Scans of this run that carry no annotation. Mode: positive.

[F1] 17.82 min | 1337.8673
1337.8674;100
709.4470;20
651.4073;11
847.5187;5
513.3407;4
710.4575;4
1181.7964;2
495.3256;1
848.5220;1
652.4130;1
1223.0867;1
723.2713;1
674.7934;1
239.1301;1
101.9455;1

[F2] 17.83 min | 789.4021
789.4022;100
92.1061;14
748.5287;4
704.7107;3
596.1937;3

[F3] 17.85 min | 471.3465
275.1635;100
270.2416;32
227.1997;29
471.3450;23
276.1676;22
257.1535;16
453.3336;10
88.0762;9
228.2042;8
435.3245;5
213.1275;5
273.1489;5
239.1431;5
109.1015;4
97.1015;4
95.0862;4
83.0859;4
271.2462;4
89.0597;3
227.1438;3
85.0289;3
69.0705;3
71.0862;3
245.1532;3
454.3381;3
123.1170;3
247.1318;3
105.0701;2
107.0859;2
288.2537;2
67.0552;2
137.1327;2
96.9953;2
74.0971;2
329.2950;2
82.0486;2

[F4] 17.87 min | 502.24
191.1064;100
129.0910;94
192.1097;13
445.2303;6
105.0339;6
130.0944;5

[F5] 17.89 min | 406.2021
212.1180;100
406.2021;23
213.1212;11
313.1444;8
195.0920;4
303.1561;3

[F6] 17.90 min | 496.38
184.0731;100
104.1073;30
478.3280;6
185.0764;5
86.0968;3
479.3328;2

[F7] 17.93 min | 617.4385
617.4371;100
305.1721;38
305.9801;22
361.1982;17
313.2741;13
92.0988;6
104.1073;6
226.0142;6
582.8754;4
362.2024;3
329.9259;3
531.1479;3
193.1067;3
81.1044;3

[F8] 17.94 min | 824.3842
321.1691;100
149.0232;51
235.0961;48
322.1722;14
555.2568;13
69.0706;10
469.1859;9
253.1067;8
167.0336;8
236.0997;6
217.0845;6
303.1597;5
150.0268;4
470.1879;3
556.2600;3

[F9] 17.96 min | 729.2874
729.2866;100
92.0993;11
191.1070;4
711.6625;3
57.0126;3
457.5340;3
217.8158;3
85.9130;3

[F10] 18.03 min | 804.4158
149.0233;100
235.0961;77
449.2156;45
535.2893;36
536.2922;12
321.1694;11
236.0999;10
167.0338;10
450.2202;9
69.0705;5
301.2000;5
683.3042;4
215.1274;4
150.0267;3
147.0650;3
129.0546;3
322.1724;3
390.6924;2
405.3380;2
135.9310;2
87.0807;2
103.0663;2

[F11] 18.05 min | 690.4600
549.4874;100
550.4907;39
259.1688;16
237.2212;5
239.2365;4
260.1715;3
311.2576;2

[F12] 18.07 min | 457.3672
85.0289;100
97.1015;22
95.0864;20
69.0707;19
83.0863;19
109.1018;18
111.1175;17
267.1745;16
421.3452;15
197.1332;14
223.1485;14
81.0706;14
123.1170;13
119.0860;13
60.0817;12
225.1640;12
71.0863;11
379.3355;7
105.0704;6
397.3391;6
57.0707;6
107.0862;6
85.1019;6
157.1015;6
281.1886;6
173.1332;6
241.1594;6
131.0855;6
213.1649;6
145.1011;5
255.1755;5
137.1327;5
211.1485;5
171.1178;5
209.1315;5
183.1180;5

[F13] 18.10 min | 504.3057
447.2477;100
429.2379;19
448.2509;18
327.2883;16
120.9662;8
168.0784;6
89.0601;5
328.2913;3
430.2390;3
104.1075;3
445.2280;2

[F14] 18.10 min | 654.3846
191.1065;100
215.1275;45
429.2477;45
405.2270;42
301.2003;21
192.1097;11
147.0651;10
406.2300;10
129.0546;9
430.2511;9
105.0339;8
69.0706;6
302.2046;5
197.1170;4
111.0442;4
216.1315;4
283.1902;3

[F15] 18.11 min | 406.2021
212.1179;100
406.2028;26
213.1212;14
313.1444;8
195.0916;4
94.0657;3

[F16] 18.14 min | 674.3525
191.1064;100
301.2005;54
215.1276;16
192.1098;11
449.2159;10
302.2040;8
147.0652;6
105.0338;6
69.0705;6
129.0544;4
425.1940;3
450.2230;2
111.0445;2
197.1176;2
283.1893;2

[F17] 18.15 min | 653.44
191.1064;100
429.2477;71
405.2264;59
215.1274;32
301.2001;27
619.3458;15
105.0336;7
515.3220;6
533.2749;6
147.0649;5
129.0548;4
111.0444;4
283.1908;2
197.1174;2

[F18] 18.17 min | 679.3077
679.3072;100
191.1066;11
211.8047;1
105.0338;1
644.1177;1
379.1140;1
192.1092;1
89.0602;1
145.1602;1
473.1340;1
156.8842;1
112.8603;1

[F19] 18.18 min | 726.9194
684.4308;100
684.9330;85
107.9670;49
685.4352;30
371.9245;4
182.0749;4
119.0548;3
223.1330;3
464.8409;3
606.7261;3
106.9801;3
250.8499;3

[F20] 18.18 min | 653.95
191.1063;100
429.2477;56
405.2264;54
301.2007;27
215.1273;26
105.0337;15
430.2486;13
619.3514;8
529.3340;7
406.2303;5
129.0542;5
570.6837;4
312.9115;4
476.9523;4
155.1068;4
331.9109;3
285.9716;3
147.0650;3

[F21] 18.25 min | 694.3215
191.1064;100
149.0232;52
321.1691;42
235.0962;35
425.1948;24
69.0706;9
105.0336;8
192.1096;8
426.1992;7
236.1001;5
322.1740;4
217.0865;3

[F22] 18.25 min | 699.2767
699.2758;100
191.1059;13
465.1862;3
105.0336;2
341.2952;1
321.1677;1
520.2868;1
86.0408;1
192.1099;1
644.0522;1
370.0349;1
302.9180;1
69.0704;1
333.8401;1
96.8835;1
92.1198;1

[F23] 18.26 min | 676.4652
149.0232;100
406.2299;93
191.1065;52
405.2267;51
235.0961;32
150.0268;26
192.1095;21
407.2326;21
236.0991;17
640.3186;11
301.2009;10
105.0338;8
321.1701;7
450.2173;6
302.2023;4
283.1901;3
338.3408;3
107.0859;3
641.3201;2
215.1279;2
147.0648;2
121.1017;2

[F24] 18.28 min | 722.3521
191.1063;100
149.0232;62
321.1692;36
235.0960;26
425.1952;21
69.0706;6
105.0341;5
192.1097;4
116.9813;3
60.9991;2
79.1049;2
111.8730;2

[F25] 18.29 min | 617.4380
617.4369;100
305.1709;33
361.1992;20
313.2741;8
305.9822;5
226.0147;5
104.1074;5
582.2248;4
84.9245;4
114.9355;4
432.7737;4
89.0608;4

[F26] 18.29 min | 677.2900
149.0232;100
191.1064;97
406.2298;52
407.2326;48
235.0959;45
150.0265;35
405.2271;34
321.1691;26
425.1967;23
236.0993;21
192.1104;21
641.3197;11
105.0338;9
408.2342;8
237.1025;8
151.0284;8
322.1698;4
123.0442;4
217.0858;3
155.1069;3
302.2043;3
414.0467;2
95.0859;2
641.1479;2
193.1119;2
220.1277;2
363.6972;2
111.0802;2

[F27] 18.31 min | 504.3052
447.2476;100
448.2519;21
429.2370;18
327.2883;15
120.9665;4
430.2413;4
89.0603;3
92.0993;3
66.0912;3
244.0447;3
187.0027;3
66.0032;2

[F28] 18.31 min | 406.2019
212.1180;100
406.2020;25
213.1214;13
313.1447;8
195.0914;5
94.0655;3
314.1470;2

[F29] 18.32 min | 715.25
575.5027;100
715.2510;24
237.2212;3
265.2528;2

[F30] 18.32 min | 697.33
191.1065;100
149.0232;61
192.1097;59
235.0961;36
322.1719;34
236.0998;30
321.1693;30
426.1995;30
323.1748;29
427.2000;29
150.0265;28
193.1133;20
425.1984;18
237.1019;17
105.0339;12
428.2019;8
661.2978;4
106.0371;4
151.0276;4
123.0441;3
530.3263;3
471.2481;3
324.1758;2
217.8965;2
397.2920;2

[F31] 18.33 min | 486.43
74.0606;100
486.4311;40
422.9614;3
360.1433;3
84.0863;3

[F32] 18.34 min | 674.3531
149.0232;100
405.2262;91
191.1064;62
235.0959;39
406.2293;23
301.2012;10
69.0706;9
150.0265;7
215.1274;7
105.0338;6
236.0995;5
192.1095;5
321.1699;2
209.1161;2

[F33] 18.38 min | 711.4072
711.4058;100
164.0075;31
571.4698;24
549.4898;16
120.9660;8
163.9959;5
158.1632;4
535.8667;3

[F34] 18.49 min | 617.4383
617.4382;100
305.1711;35
361.1982;28
313.2735;5
104.1072;4
305.9780;4
210.9166;3
451.8585;3
311.8101;3
302.0803;3
309.0556;3

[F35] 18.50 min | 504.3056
447.2471;100
448.2492;29
429.2365;24
327.2885;18
120.9663;5
133.0858;4
461.2612;4
89.0600;3
126.9036;3

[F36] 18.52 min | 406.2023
212.1179;100
406.2030;22
213.1214;14
313.1432;7
195.0920;3

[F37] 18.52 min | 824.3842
321.1691;100
322.1722;15
235.0961;13
149.0235;5
167.0339;5
469.1859;4
253.1064;4
536.5782;3
771.1095;3
69.0705;2
514.6286;2
721.0669;2
273.7338;2
124.0004;2

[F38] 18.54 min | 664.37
607.3903;100
551.3279;55
608.3935;53
552.3320;31
609.3945;11
529.3323;8
495.2662;7
553.3357;6
133.0860;3
205.1070;3

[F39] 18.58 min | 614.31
529.3354;100
530.3320;31
133.0860;31
313.2736;28
89.0603;24
265.1778;13
578.4465;13
92.0998;11
314.2758;10
266.1813;9
471.2455;8
573.2454;8
318.6830;6
481.0768;6
402.9328;6
546.9904;6
349.2107;6
116.0225;6

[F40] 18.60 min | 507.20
184.0731;100
507.1980;70
104.1073;41
490.3279;9
96.9953;5
215.1269;4
191.1062;2

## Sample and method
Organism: Theonella swinhoei
Acquired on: Q Exactive
Preparation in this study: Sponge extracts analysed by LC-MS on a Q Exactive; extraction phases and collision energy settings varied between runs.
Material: sponge tissue
Title: Theonella swinhoei (white chemotype)
